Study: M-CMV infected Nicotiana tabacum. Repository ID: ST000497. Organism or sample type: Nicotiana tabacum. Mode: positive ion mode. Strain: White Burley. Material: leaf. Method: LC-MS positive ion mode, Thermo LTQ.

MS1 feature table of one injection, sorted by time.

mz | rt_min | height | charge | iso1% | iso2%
285.2 | 3.62 | 2.5e4 | - | - | -
330.3 | 3.62 | 2.4e4 | - | - | -
312.2 | 3.62 | 2.0e4 | - | - | -
472.0 | 3.62 | 1.9e4 | - | - | -
329.3 | 3.62 | 1.7e4 | - | - | -
487.4 | 3.62 | 1.6e4 | - | - | -
506.3 | 3.62 | 1.4e4 | - | - | -
380.2 | 3.63 | 6.5e4 | - | - | -
357.4 | 3.63 | 4.5e4 | - | - | -
903.0 | 3.63 | 3.9e4 | 1 | 44 | -
444.3 | 3.63 | 3.4e4 | - | - | -
321.3 | 3.63 | 2.2e4 | - | - | -
453.4 | 3.63 | 1.6e4 | - | - | -
536.1 | 3.64 | 2.7e4 | - | - | -
722.4 | 3.64 | 2.4e4 | 1 | 40 | 28
535.1 | 3.64 | 2.2e4 | - | - | -
242.0 | 3.64 | 5.5e4 | 1 | 19 | -
225.2 | 3.64 | 4.9e4 | - | - | -
174.2 | 3.65 | 3.6e4 | - | - | -
303.4 | 3.65 | 3.0e4 | - | - | -
414.9 | 3.65 | 2.9e4 | - | - | -
343.3 | 3.65 | 2.8e4 | - | - | -
666.3 | 3.65 | 2.3e4 | - | - | -
440.8 | 3.65 | 1.6e4 | - | - | -
556.2 | 3.65 | 1.6e4 | - | - | -
322.2 | 3.66 | 7.6e4 | - | - | -
299.3 | 3.66 | 5.2e4 | - | - | -
300.3 | 3.66 | 2.8e4 | - | - | -
512.4 | 3.66 | 1.5e4 | - | - | -
466.3 | 3.67 | 2.5e4 | - | - | -
750.2 | 3.67 | 4.1e4 | 1 | 43 | -
861.5 | 3.67 | 2.5e4 | 1 | 61 | -
541.5 | 3.67 | 2.4e4 | - | - | -
527.5 | 3.67 | 1.6e4 | - | - | -
411.4 | 3.68 | 7.1e4 | 1 | 42 | -
295.9 | 3.68 | 4.2e4 | - | - | -
461.7 | 3.68 | 2.2e4 | - | - | -
325.3 | 3.68 | 2.0e4 | - | - | -
315.8 | 3.68 | 1.9e4 | - | - | -
227.1 | 3.68 | 1.7e4 | - | - | -
845.5 | 3.69 | 8.1e4 | 1 | 33 | 13
306.4 | 3.69 | 4.1e4 | 1 | 34 | -
208.2 | 3.69 | 2.7e4 | - | - | -
119.0 | 3.69 | 2.0e4 | - | - | -
478.4 | 3.69 | 1.7e4 | - | - | -
485.4 | 3.69 | 1.7e4 | - | - | -
231.1 | 3.69 | 1.5e4 | - | - | -
378.2 | 3.69 | 4.9e4 | - | - | -
379.3 | 3.69 | 4.9e4 | - | - | -
295.2 | 3.69 | 3.3e4 | - | - | -
377.3 | 3.69 | 2.9e4 | - | - | -
230.1 | 3.69 | 2.1e4 | - | - | -
246.1 | 3.69 | 2.0e4 | - | - | -
271.2 | 3.69 | 1.6e4 | - | - | -
354.3 | 3.69 | 1.6e4 | - | - | -
439.4 | 3.70 | 6.0e4 | 1 | 33 | 26
413.5 | 3.70 | 3.6e4 | - | - | -
190.1 | 3.70 | 2.9e4 | - | - | -
433.5 | 3.70 | 2.4e4 | - | - | -
303.5 | 3.70 | 2.1e4 | - | - | -
708.5 | 3.70 | 2.0e4 | 1 | 61 | -
843.3 | 3.70 | 2.0e4 | - | - | -
606.3 | 3.70 | 1.7e4 | - | - | -
91.0 | 3.71 | 5.5e4 | - | - | -
145.1 | 3.71 | 2.8e4 | - | - | -
236.1 | 3.72 | 6.3e4 | - | - | -
821.3 | 3.72 | 3.1e4 | - | - | -
86.4 | 3.72 | 3.1e4 | - | - | -
405.3 | 3.72 | 2.7e4 | - | - | -
85.0 | 3.72 | 2.5e4 | - | - | -
162.0 | 3.72 | 2.4e4 | - | - | -
241.2 | 3.72 | 2.2e4 | - | - | -
409.4 | 3.72 | 2.1e4 | - | - | -
326.2 | 3.72 | 1.6e4 | - | - | -
146.1 | 3.72 | 1.6e4 | - | - | -
266.1 | 3.72 | 1.5e4 | - | - | -
817.4 | 3.72 | 1.4e4 | - | - | -
468.2 | 3.72 | 6.6e4 | 1 | 36 | -
871.2 | 3.72 | 5.1e4 | 1 | 38 | -
659.3 | 3.72 | 2.7e4 | 1 | 59 | -
543.5 | 3.72 | 2.1e4 | - | - | -
510.2 | 3.72 | 2.0e4 | - | - | -
711.3 | 3.72 | 1.7e4 | - | - | -
240.2 | 3.72 | 1.7e4 | - | - | -
876.4 | 3.72 | 1.6e4 | - | - | -
273.3 | 3.72 | 1.5e4 | - | - | -
251.2 | 3.72 | 1.5e4 | - | - | -
877.4 | 3.72 | 1.5e4 | - | - | -
853.3 | 3.72 | 1.5e4 | - | - | -
390.1 | 3.73 | 6.2e4 | - | - | -
805.4 | 3.73 | 3.1e4 | 1 | 53 | -
470.2 | 3.73 | 3.1e4 | - | - | -
604.3 | 3.73 | 2.7e4 | - | - | -
504.5 | 3.73 | 2.0e4 | - | - | -
175.1 | 3.73 | 1.6e4 | - | - | -
573.9 | 3.73 | 1.5e4 | - | - | -
386.3 | 3.74 | 3.2e4 | - | - | -
473.3 | 3.74 | 3.2e4 | - | - | -
383.4 | 3.74 | 2.8e4 | - | - | -
535.6 | 3.74 | 2.1e4 | - | - | -
670.8 | 3.74 | 1.8e4 | 1 | 42 | -
389.1 | 3.75 | 5.7e4 | - | - | -
455.3 | 3.75 | 3.6e4 | - | - | -
741.0 | 3.75 | 3.6e4 | - | - | -
741.9 | 3.75 | 2.8e4 | - | - | -
756.2 | 3.75 | 2.5e4 | - | - | -
360.2 | 3.75 | 2.4e4 | - | - | -
456.3 | 3.75 | 2.1e4 | - | - | -
471.2 | 3.75 | 1.7e4 | - | - | -
517.2 | 3.75 | 3.6e4 | - | - | -
820.8 | 3.75 | 2.5e4 | - | - | -
540.4 | 3.75 | 2.5e4 | - | - | -
294.3 | 3.75 | 1.9e4 | - | - | -
771.4 | 3.75 | 1.9e4 | - | - | -
794.6 | 3.75 | 1.7e4 | - | - | -
546.5 | 3.75 | 1.7e4 | - | - | -
461.3 | 3.75 | 1.5e4 | - | - | -
559.0 | 3.75 | 1.5e4 | - | - | -
472.2 | 3.76 | 3.4e4 | - | - | -
215.2 | 3.76 | 2.5e4 | - | - | -
556.2 | 3.76 | 2.4e4 | 1 | 46 | -
893.4 | 3.76 | 1.6e4 | - | - | -
891.4 | 3.76 | 1.4e4 | - | - | -
285.2 | 3.77 | 7.3e4 | - | - | -
520.7 | 3.77 | 5.9e4 | - | - | -
270.2 | 3.77 | 4.1e4 | - | - | -
176.1 | 3.77 | 2.4e4 | - | - | -
401.4 | 3.77 | 2.3e4 | - | - | -
80.3 | 3.77 | 1.9e4 | - | - | -
544.4 | 3.77 | 1.7e4 | - | - | -
838.5 | 3.78 | 3.9e4 | - | - | -
861.5 | 3.78 | 2.9e4 | - | - | -
331.2 | 3.78 | 1.7e4 | - | - | -
241.2 | 3.78 | 1.7e4 | - | - | -
686.4 | 3.78 | 1.4e4 | - | - | -
236.1 | 3.79 | 6.1e4 | - | - | -
495.3 | 3.79 | 5.6e4 | 1 | 30 | -
490.1 | 3.79 | 2.8e4 | - | - | -
362.2 | 3.79 | 2.6e4 | - | - | -
264.2 | 3.79 | 1.8e4 | - | - | -
415.3 | 3.79 | 1.7e4 | - | - | -
345.3 | 3.79 | 1.7e4 | - | - | -
366.2 | 3.79 | 1.6e4 | - | - | -
492.4 | 3.80 | 4.3e4 | - | - | -
493.4 | 3.80 | 3.1e4 | - | - | -
494.4 | 3.80 | 2.4e4 | - | - | -
431.7 | 3.80 | 1.5e4 | - | - | -
224.2 | 3.80 | 1.5e4 | - | - | -
225.1 | 3.81 | 4.1e4 | - | - | -
281.2 | 3.81 | 2.5e4 | - | - | -
437.4 | 3.81 | 2.3e4 | 1 | 43 | -
678.3 | 3.81 | 1.6e4 | - | - | -
854.2 | 3.81 | 1.6e4 | - | - | -
491.2 | 3.81 | 1.5e4 | - | - | -
509.3 | 3.81 | 1.4e4 | - | - | -
321.3 | 3.81 | 3.7e4 | 1 | 32 | 30
190.1 | 3.81 | 2.8e4 | - | - | -
301.3 | 3.82 | 5.6e4 | - | - | -
315.5 | 3.82 | 2.4e4 | - | - | -
856.2 | 3.82 | 1.9e4 | - | - | -
423.4 | 3.82 | 1.8e4 | - | - | -
506.2 | 3.82 | 1.5e4 | - | - | -
926.3 | 3.83 | 6.4e4 | 1 | 47 | -
168.0 | 3.83 | 4.6e4 | - | - | -
183.1 | 3.83 | 4.6e4 | - | - | -
777.2 | 3.83 | 3.0e4 | - | - | -
300.1 | 3.83 | 2.8e4 | - | - | -
298.2 | 3.83 | 2.3e4 | - | - | -
526.3 | 3.83 | 2.1e4 | - | - | -
611.3 | 3.83 | 1.9e4 | - | - | -
299.1 | 3.83 | 7.6e4 | - | - | -
149.1 | 3.83 | 6.1e4 | - | - | -
172.1 | 3.83 | 5.9e4 | - | - | -
539.4 | 3.83 | 5.3e4 | 1 | 29 | -
179.3 | 3.83 | 3.6e4 | - | - | -
283.3 | 3.83 | 2.0e4 | - | - | -
411.4 | 3.83 | 2.0e4 | - | - | -
297.2 | 3.83 | 1.9e4 | - | - | -
504.0 | 3.84 | 6.4e4 | 1 | 34 | -
185.1 | 3.84 | 5.4e4 | - | - | -
764.1 | 3.84 | 2.7e4 | - | - | -
687.1 | 3.85 | 4.5e4 | 1 | 65 | -
703.8 | 3.85 | 4.1e4 | 1 | 49 | -
314.3 | 3.85 | 3.2e4 | - | - | -
709.3 | 3.85 | 2.2e4 | - | - | -
809.6 | 3.85 | 2.2e4 | - | - | -
407.7 | 3.85 | 1.6e4 | - | - | -
377.2 | 3.85 | 6.3e4 | - | - | -
383.3 | 3.85 | 3.5e4 | - | - | -
258.1 | 3.85 | 3.5e4 | - | - | -
406.2 | 3.85 | 2.4e4 | - | - | -
345.3 | 3.85 | 2.4e4 | - | - | -
361.3 | 3.85 | 2.3e4 | - | - | -
223.2 | 3.85 | 2.1e4 | - | - | -
263.2 | 3.85 | 1.6e4 | - | - | -
381.4 | 3.85 | 1.5e4 | - | - | -
956.5 | 3.85 | 1.4e4 | - | - | -
359.3 | 3.85 | 1.4e4 | - | - | -
319.2 | 3.86 | 6.6e4 | 1 | 34 | -
259.1 | 3.86 | 3.4e4 | - | - | -
